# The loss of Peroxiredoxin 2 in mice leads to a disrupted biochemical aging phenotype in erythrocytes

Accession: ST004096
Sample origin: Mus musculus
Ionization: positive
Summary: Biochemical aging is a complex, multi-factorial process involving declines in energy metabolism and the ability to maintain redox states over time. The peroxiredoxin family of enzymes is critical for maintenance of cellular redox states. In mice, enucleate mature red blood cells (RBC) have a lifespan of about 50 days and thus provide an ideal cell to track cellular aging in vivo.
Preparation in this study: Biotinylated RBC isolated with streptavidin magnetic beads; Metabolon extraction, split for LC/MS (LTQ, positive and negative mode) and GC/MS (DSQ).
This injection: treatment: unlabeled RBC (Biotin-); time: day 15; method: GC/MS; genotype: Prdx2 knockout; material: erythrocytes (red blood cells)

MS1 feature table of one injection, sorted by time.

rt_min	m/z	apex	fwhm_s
17.87	415.2	8.4e4	4
17.87	399.1	6.7e4	1
17.87	295.4	6.6e4	1
17.87	72.1	1.2e5	2
17.87	205.0	1.1e5	2
17.87	194.2	6.9e4	3
17.88	428.7	1.1e5	4
17.88	266.2	8.8e4	2
17.88	354.6	8.8e4	2
17.89	356.1	8.0e4	3
17.89	430.2	8.6e4	2
17.90	205.7	1.6e5	3
17.91	190.5	1.8e5	2
17.91	202.9	7.2e4	1
17.91	279.6	7.3e4	4
17.92	204.7	1.1e5	2
17.92	327.9	7.7e4	3
17.92	222.1	7.2e4	5
17.92	197.2	7.1e4	3
17.93	132.5	9.5e4	2
17.93	206.3	2.5e5	3
17.94	146.2	1.0e5	3
17.94	339.5	6.5e4	2
17.95	325.1	1.7e5	5
17.95	429.0	1.3e5	4
17.95	339.0	7.6e4	1
17.96	340.7	2.4e5	2
17.96	205.1	1.0e5	6
17.96	401.1	8.1e4	2
17.96	96.8	1.0e5	2
17.98	134.8	7.0e4	3
17.98	328.0	7.8e4	1
17.98	280.4	2.0e5	1
17.98	355.8	7.1e4	2
17.99	95.7	1.0e5	2
18.00	280.0	8.7e4	2
18.01	428.7	1.4e5	3
18.02	131.2	7.4e4	2
18.02	145.3	6.4e4	2
18.03	103.1	6.6e4	1
